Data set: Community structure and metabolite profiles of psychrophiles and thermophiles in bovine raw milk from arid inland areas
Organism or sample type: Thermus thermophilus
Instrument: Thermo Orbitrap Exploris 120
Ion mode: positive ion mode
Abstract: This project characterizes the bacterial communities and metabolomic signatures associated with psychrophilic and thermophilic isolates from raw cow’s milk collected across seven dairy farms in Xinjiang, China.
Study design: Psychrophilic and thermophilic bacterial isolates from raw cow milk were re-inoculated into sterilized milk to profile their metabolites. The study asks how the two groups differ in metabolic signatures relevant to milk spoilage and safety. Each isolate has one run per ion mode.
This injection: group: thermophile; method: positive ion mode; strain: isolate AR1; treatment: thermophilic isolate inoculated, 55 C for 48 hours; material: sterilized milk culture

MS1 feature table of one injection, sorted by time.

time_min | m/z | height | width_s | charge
7.16 | 696.5648 | 1.9e5 | 3 | -
7.16 | 777.5725 | 1.8e5 | 4 | -
7.16 | 131.5337 | 1.8e5 | 2 | -
7.16 | 909.6104 | 1.5e5 | 2 | -
7.17 | 652.5105 | 3.7e5 | 4 | -
7.17 | 865.2065 | 2.0e5 | 4 | -
7.17 | 155.9940 | 1.6e5 | 6 | -
7.17 | 797.0804 | 1.5e5 | 4 | -
7.17 | 864.4156 | 2.4e5 | 2 | -
7.17 | 930.5518 | 2.4e5 | 3 | -
7.17 | 619.4385 | 1.4e5 | 3 | -
7.18 | 113.0169 | 2.0e5 | 5 | -
7.18 | 638.2168 | 2.2e5 | 8 | -
7.18 | 879.7458 | 1.7e5 | 7 | -
7.18 | 798.3177 | 1.6e5 | 2 | -
7.18 | 226.1806 | 1.6e5 | 2 | -
7.18 | 122.0966 | 1.5e5 | 2 | -
7.18 | 879.5154 | 1.4e5 | 2 | -
7.19 | 844.8032 | 3.2e5 | 3 | -
7.19 | 844.4056 | 3.1e5 | 3 | -
7.19 | 664.5164 | 3.0e5 | 2 | 1
7.19 | 101.7466 | 2.7e5 | 10 | -
7.19 | 856.4125 | 2.3e5 | 2 | -
7.19 | 862.6235 | 3.5e5 | 7 | -
7.19 | 130.5335 | 2.5e5 | 13 | -
7.19 | 728.4690 | 2.3e5 | 8 | -
7.19 | 973.9354 | 2.2e5 | 4 | -
7.19 | 624.6292 | 2.2e5 | 16 | -
7.19 | 778.3585 | 2.0e5 | 2 | -
7.19 | 971.4583 | 1.9e5 | 2 | -
7.19 | 466.5350 | 1.6e5 | 3 | -
7.19 | 509.5860 | 1.4e5 | 3 | -
7.20 | 544.5460 | 1.8e5 | 4 | -
7.20 | 780.9729 | 1.6e5 | 1 | -
7.20 | 847.4191 | 3.7e5 | 3 | -
7.20 | 877.5680 | 3.5e5 | 10 | -
7.20 | 776.5742 | 2.9e5 | 3 | -
7.20 | 862.0316 | 2.8e5 | 2 | -
7.20 | 858.4244 | 2.8e5 | 3 | -
7.20 | 778.1577 | 2.7e5 | 2 | -
7.20 | 399.3089 | 2.6e5 | 6 | -
7.20 | 368.3531 | 2.4e5 | 8 | -
7.20 | 840.6083 | 2.1e5 | 5 | -
7.20 | 820.5990 | 1.9e5 | 5 | -
7.20 | 554.5517 | 1.9e5 | 4 | -
7.20 | 951.5763 | 1.8e5 | 8 | -
7.20 | 621.7111 | 1.8e5 | 7 | -
7.20 | 328.3581 | 1.6e5 | 2 | -
7.21 | 346.7499 | 3.6e5 | 5 | -
7.21 | 213.1141 | 3.2e5 | 3 | -
7.21 | 653.2615 | 3.1e5 | 36 | -
7.21 | 777.5723 | 2.8e5 | 1 | -
7.21 | 840.2082 | 2.4e5 | 2 | -
7.21 | 865.0064 | 2.3e5 | 2 | -
7.21 | 628.5007 | 2.1e5 | 8 | -
7.21 | 545.3664 | 2.0e5 | 3 | -
7.21 | 406.3301 | 1.9e5 | 2 | -
7.21 | 286.3111 | 1.8e5 | 9 | -
7.21 | 888.6869 | 3.6e5 | 6 | -
7.21 | 863.6205 | 2.9e5 | 2 | -
7.21 | 262.1806 | 2.3e5 | 3 | -
7.21 | 597.3950 | 1.7e5 | 4 | -
7.21 | 189.0914 | 1.7e5 | 5 | -
7.21 | 672.5269 | 1.6e5 | 2 | -
7.22 | 308.2590 | 3.0e5 | 2 | -
7.22 | 862.4323 | 2.4e5 | 2 | -
7.22 | 781.5647 | 2.4e5 | 5 | -
7.22 | 814.6904 | 1.8e5 | 3 | -
7.22 | 839.2174 | 2.8e5 | 3 | -
7.22 | 693.5265 | 2.3e5 | 2 | -
7.22 | 874.5858 | 2.2e5 | 3 | -
7.22 | 104.1071 | 2.2e5 | 8 | -
7.22 | 860.6074 | 2.0e5 | 2 | -
7.22 | 102.1279 | 1.9e5 | 6 | -
7.22 | 596.4765 | 1.7e5 | 4 | -
7.23 | 239.1493 | 2.2e5 | 7 | -
7.23 | 651.1473 | 1.7e5 | 1 | -
7.23 | 615.1801 | 1.7e5 | 3 | -
7.24 | 844.0132 | 3.8e5 | 16 | -
7.24 | 849.2023 | 3.6e5 | 9 | -
7.24 | 737.5036 | 2.4e5 | 4 | -
7.24 | 113.0169 | 2.1e5 | 3 | -
7.24 | 495.3899 | 2.0e5 | 3 | -
7.24 | 616.1413 | 1.5e5 | 2 | -
7.24 | 957.7602 | 3.8e5 | 8 | -
7.24 | 778.3585 | 2.0e5 | 2 | -
7.24 | 131.5337 | 2.0e5 | 3 | -
7.24 | 741.1962 | 1.9e5 | 9 | -
7.24 | 619.4403 | 1.6e5 | 1 | -
7.24 | 509.5861 | 1.5e5 | 3 | -
7.25 | 849.4028 | 3.7e5 | 3 | -
7.25 | 888.6635 | 3.0e5 | 1 | -
7.25 | 376.3195 | 3.0e5 | 3 | -
7.25 | 847.6183 | 2.8e5 | 3 | -
7.25 | 452.3953 | 2.7e5 | 13 | -
7.25 | 877.0637 | 2.6e5 | 5 | 2
7.25 | 608.6708 | 2.3e5 | 7 | -
7.25 | 408.3694 | 2.1e5 | 5 | -
7.25 | 451.3639 | 2.0e5 | 3 | -
7.25 | 101.9548 | 1.9e5 | 22 | -
7.25 | 859.0298 | 1.7e5 | 2 | -
7.25 | 610.1528 | 1.6e5 | 6 | -
7.25 | 514.4231 | 1.3e5 | 4 | -
7.25 | 584.4242 | 1.3e5 | 3 | -
7.25 | 863.8144 | 4.0e5 | 7 | -
7.25 | 782.7551 | 3.8e5 | 4 | -
7.25 | 840.2086 | 3.0e5 | 8 | -
7.25 | 304.2851 | 2.8e5 | 3 | -
7.25 | 242.2483 | 2.3e5 | 4 | -
7.25 | 843.6762 | 2.2e5 | 5 | -
7.26 | 299.0623 | 3.5e5 | 3 | -
7.26 | 251.0473 | 2.0e5 | 2 | -
7.26 | 167.0558 | 4.0e5 | 2 | -
7.26 | 844.2111 | 2.8e5 | 3 | -
7.26 | 149.0451 | 2.6e5 | 1 | -
7.26 | 548.3628 | 1.7e5 | 4 | -
7.27 | 862.2317 | 2.8e5 | 9 | -
7.27 | 853.7979 | 2.4e5 | 1 | -
7.27 | 122.0967 | 2.0e5 | 4 | -
7.27 | 668.6563 | 1.5e5 | 2 | -
7.27 | 607.3888 | 1.3e5 | 2 | -
7.27 | 972.4484 | 2.5e5 | 1 | -
7.27 | 864.8074 | 2.4e5 | 3 | -
7.27 | 123.0919 | 2.3e5 | 12 | -
7.27 | 844.1107 | 2.3e5 | 4 | -
7.27 | 336.3135 | 1.4e5 | 5 | -
7.28 | 849.5846 | 3.6e5 | 3 | -
7.28 | 343.2118 | 2.6e5 | 2 | -
7.28 | 837.6752 | 2.5e5 | 2 | -
7.28 | 550.5929 | 2.4e5 | 2 | -
7.28 | 797.3319 | 2.3e5 | 5 | -
7.28 | 103.9558 | 2.3e5 | 9 | -
7.28 | 487.3250 | 2.2e5 | 5 | -
7.28 | 951.5770 | 2.1e5 | 3 | -
7.28 | 912.6355 | 2.1e5 | 3 | -
7.28 | 859.8181 | 2.8e5 | 4 | -
7.28 | 843.8131 | 2.8e5 | 9 | -
7.28 | 457.3244 | 2.6e5 | 1 | -
7.28 | 503.4444 | 2.4e5 | 14 | -
7.28 | 656.2269 | 2.3e5 | 3 | -
7.28 | 329.1969 | 2.2e5 | 1 | -
7.28 | 131.9744 | 2.1e5 | 4 | -
7.28 | 495.5706 | 1.9e5 | 3 | -
7.28 | 596.4755 | 1.6e5 | 3 | -
7.29 | 595.1585 | 3.3e5 | 9 | -
7.29 | 118.5278 | 2.4e5 | 1 | -
7.29 | 955.5495 | 2.4e5 | 26 | -
7.29 | 430.3800 | 2.0e5 | 2 | -
7.29 | 845.0052 | 1.8e5 | 1 | -
7.29 | 482.3698 | 1.6e5 | 1 | -
7.29 | 861.8325 | 3.8e5 | 3 | -
7.29 | 382.4417 | 3.6e5 | 6 | -
7.29 | 864.4145 | 3.3e5 | 3 | -
7.29 | 131.5337 | 2.3e5 | 3 | -
7.29 | 552.5075 | 2.3e5 | 6 | -
7.29 | 401.2196 | 2.3e5 | 4 | -
7.29 | 501.3765 | 1.7e5 | 2 | -
7.29 | 441.4062 | 1.5e5 | 3 | -
7.30 | 230.1404 | 2.7e5 | 11 | -
7.30 | 628.5004 | 2.4e5 | 7 | -
7.30 | 570.4351 | 2.4e5 | 3 | -
7.30 | 856.4144 | 2.5e5 | 2 | -
7.31 | 540.4480 | 3.6e5 | 13 | -
7.31 | 101.7466 | 3.2e5 | 7 | -
7.31 | 647.3427 | 2.9e5 | 14 | -
7.31 | 973.6861 | 2.8e5 | 3 | -
7.31 | 971.4591 | 2.7e5 | 5 | -
7.31 | 782.9556 | 2.3e5 | 3 | -
7.31 | 693.5272 | 1.9e5 | 4 | -
7.32 | 552.4316 | 3.3e5 | 15 | -
7.32 | 789.6188 | 2.2e5 | 2 | -
7.32 | 840.0099 | 2.2e5 | 1 | -
7.32 | 874.5883 | 1.9e5 | 4 | -
7.32 | 406.3301 | 1.8e5 | 1 | -
7.32 | 676.5000 | 1.7e5 | 2 | -
7.32 | 519.1392 | 1.5e5 | 2 | -
7.32 | 686.4010 | 1.9e5 | 4 | -
7.32 | 610.2180 | 1.8e5 | 11 | -
7.32 | 657.6240 | 1.8e5 | 1 | -
7.32 | 932.5019 | 1.7e5 | 3 | -
7.32 | 832.2413 | 1.6e5 | 4 | -
7.32 | 864.6575 | 1.4e5 | 4 | -
7.33 | 343.3579 | 2.5e5 | 3 | -
7.33 | 371.3893 | 2.2e5 | 3 | -
7.33 | 139.9881 | 1.9e5 | 3 | -
7.33 | 860.6104 | 1.8e5 | 3 | -
7.33 | 496.4219 | 3.3e5 | 13 | -
7.33 | 600.5721 | 2.1e5 | 8 | -
7.34 | 888.4810 | 3.8e5 | 4 | -
7.34 | 750.6262 | 3.0e5 | 38 | -
7.34 | 679.5378 | 2.8e5 | 4 | -
7.34 | 841.0019 | 2.5e5 | 3 | -
7.34 | 884.5476 | 2.0e5 | 3 | -
7.34 | 868.7228 | 1.7e5 | 1 | -
7.34 | 538.1644 | 1.7e5 | 2 | -
7.34 | 628.4647 | 3.6e5 | 8 | -
7.34 | 779.1502 | 2.7e5 | 3 | -
7.34 | 715.2346 | 1.7e5 | 1 | -
7.34 | 963.5869 | 1.7e5 | 3 | -
7.35 | 701.5179 | 3.8e5 | 6 | -
7.35 | 407.3370 | 3.3e5 | 3 | -
7.35 | 782.5553 | 3.3e5 | 4 | -
7.35 | 691.3687 | 3.2e5 | 5 | -
7.35 | 621.7114 | 3.0e5 | 11 | -
7.35 | 145.9858 | 2.3e5 | 21 | -
7.35 | 879.5178 | 2.3e5 | 4 | -
7.35 | 647.4606 | 2.3e5 | 8 | -
7.35 | 728.4691 | 2.2e5 | 2 | -
7.35 | 158.1542 | 2.1e5 | 47 | -
7.35 | 959.6895 | 2.0e5 | 2 | -
7.35 | 391.2853 | 1.4e5 | 4 | -
7.35 | 860.2189 | 2.0e5 | 2 | -
7.35 | 297.2408 | 1.9e5 | 5 | -
7.36 | 972.4473 | 3.5e5 | 5 | -
7.36 | 865.2059 | 3.2e5 | 6 | -
7.36 | 503.4445 | 2.4e5 | 4 | -
7.36 | 398.2336 | 2.0e5 | 3 | -
7.36 | 678.5312 | 2.0e5 | 5 | -
7.36 | 665.5207 | 3.3e5 | 3 | -
7.36 | 381.3410 | 2.8e5 | 4 | -
7.36 | 301.2937 | 2.6e5 | 4 | -
7.36 | 847.6178 | 2.2e5 | 5 | -
7.36 | 118.5278 | 2.2e5 | 3 | -
7.36 | 111.5220 | 2.1e5 | 3 | -
7.36 | 836.8025 | 1.8e5 | 2 | -
7.36 | 544.3419 | 1.7e5 | 3 | -
7.37 | 862.0319 | 3.7e5 | 3 | -
7.37 | 408.3693 | 3.6e5 | 4 | -
7.37 | 779.3498 | 3.3e5 | 2 | -
7.37 | 912.6355 | 3.3e5 | 3 | -
7.37 | 541.4150 | 3.2e5 | 7 | -
7.37 | 862.6230 | 2.9e5 | 5 | -
7.37 | 544.5461 | 2.7e5 | 12 | -
7.37 | 550.5927 | 2.7e5 | 6 | -
7.37 | 817.5801 | 2.6e5 | 3 | -
7.37 | 858.8266 | 2.5e5 | 9 | -
7.37 | 792.6069 | 2.1e5 | 6 | -
7.37 | 364.3431 | 2.1e5 | 3 | -
7.37 | 213.1140 | 2.0e5 | 2 | -
7.37 | 501.3769 | 2.0e5 | 3 | -
7.37 | 860.4099 | 2.0e5 | 3 | -
7.37 | 426.4679 | 1.9e5 | 9 | -
7.37 | 781.7642 | 4.0e5 | 1 | -
7.37 | 902.5498 | 1.9e5 | 2 | -
7.38 | 816.7906 | 2.4e5 | 4 | -
7.38 | 608.6711 | 1.8e5 | 3 | -
7.38 | 974.1900 | 2.6e5 | 3 | -
7.38 | 533.2802 | 2.6e5 | 2 | -
7.38 | 859.4177 | 2.5e5 | 10 | -
7.38 | 401.2188 | 1.9e5 | 2 | -
7.38 | 843.6755 | 2.0e5 | 9 | -
7.39 | 972.9486 | 3.0e5 | 10 | -
7.39 | 728.4687 | 1.8e5 | 3 | -
7.39 | 101.7466 | 3.7e5 | 6 | -
7.39 | 778.1577 | 3.6e5 | 5 | -
7.39 | 840.4074 | 3.3e5 | 4 | -
7.39 | 856.0158 | 2.9e5 | 2 | -
7.39 | 856.4142 | 2.8e5 | 5 | -
7.39 | 600.5721 | 2.2e5 | 1 | -
7.39 | 877.5697 | 2.0e5 | 6 | -
7.39 | 369.3736 | 1.8e5 | 3 | -
7.39 | 285.2986 | 1.3e5 | 3 | -
7.40 | 973.9376 | 4.0e5 | 3 | -
7.40 | 863.4251 | 3.5e5 | 4 | -
7.40 | 414.2919 | 3.0e5 | 8 | -
7.40 | 844.4059 | 3.0e5 | 11 | -
7.40 | 607.4225 | 2.5e5 | 3 | -
7.40 | 101.3075 | 1.4e5 | 2 | -
7.40 | 779.5538 | 2.9e5 | 2 | -
7.40 | 497.3892 | 2.2e5 | 7 | -
7.40 | 595.1588 | 1.8e5 | 5 | -
7.40 | 671.1753 | 1.5e5 | 2 | -
7.41 | 427.2463 | 3.3e5 | 3 | -
7.41 | 122.0966 | 2.1e5 | 4 | -
7.41 | 629.4036 | 3.7e5 | 4 | -
7.41 | 971.4598 | 3.5e5 | 2 | -
7.41 | 854.1897 | 3.3e5 | 5 | -
7.41 | 782.9551 | 2.6e5 | 3 | -
7.41 | 680.3494 | 2.6e5 | 1 | -
7.41 | 957.7607 | 2.5e5 | 7 | -
7.41 | 453.3626 | 2.5e5 | 4 | -
7.41 | 139.9881 | 2.4e5 | 5 | -
7.41 | 639.2170 | 2.3e5 | 3 | -
7.41 | 636.4560 | 2.0e5 | 2 | -
7.41 | 879.7461 | 1.7e5 | 7 | -
7.41 | 551.3277 | 1.6e5 | 3 | -
7.42 | 862.2315 | 3.7e5 | 3 | -
7.42 | 700.3150 | 3.4e5 | 2 | -
7.42 | 855.2172 | 3.2e5 | 1 | -
7.42 | 781.5644 | 2.8e5 | 2 | -
7.42 | 968.1934 | 2.2e5 | 4 | -
7.42 | 832.2409 | 2.0e5 | 3 | -
7.42 | 496.4218 | 2.0e5 | 3 | -
7.42 | 529.3451 | 1.9e5 | 2 | -
7.42 | 691.3679 | 2.0e5 | 2 | -
7.43 | 841.0004 | 2.3e5 | 3 | -
7.43 | 835.8132 | 2.1e5 | 2 | -
7.43 | 696.3451 | 2.0e5 | 2 | -
7.43 | 944.5909 | 1.7e5 | 2 | -
7.43 | 840.0076 | 3.6e5 | 6 | -
7.43 | 863.4240 | 3.1e5 | 3 | -
7.43 | 862.0312 | 2.8e5 | 2 | -
7.43 | 647.4599 | 2.3e5 | 2 | -
7.43 | 610.2182 | 1.8e5 | 2 | -
7.44 | 577.3365 | 2.2e5 | 2 | -
7.44 | 835.6123 | 2.2e5 | 3 | -
7.45 | 844.6059 | 3.9e5 | 4 | -
7.45 | 860.8101 | 2.8e5 | 2 | -
7.45 | 855.8144 | 2.7e5 | 2 | -
7.45 | 330.3011 | 2.4e5 | 4 | -
7.45 | 635.1305 | 2.4e5 | 2 | -
7.45 | 858.4267 | 2.4e5 | 2 | -
7.46 | 607.2926 | 2.7e5 | 2 | -
7.46 | 935.3499 | 1.7e5 | 3 | -
7.46 | 144.9787 | 1.7e5 | 2 | -
7.46 | 778.9548 | 1.7e5 | 2 | -
7.46 | 837.6755 | 1.7e5 | 2 | -
7.47 | 859.2187 | 2.8e5 | 2 | -
7.47 | 778.1568 | 2.8e5 | 3 | -
7.47 | 131.5337 | 2.2e5 | 3 | -
7.47 | 536.4386 | 2.2e5 | 2 | -
7.47 | 962.9460 | 2.1e5 | 3 | -
7.48 | 971.7106 | 2.8e5 | 3 | -
7.48 | 817.5810 | 2.6e5 | 2 | -
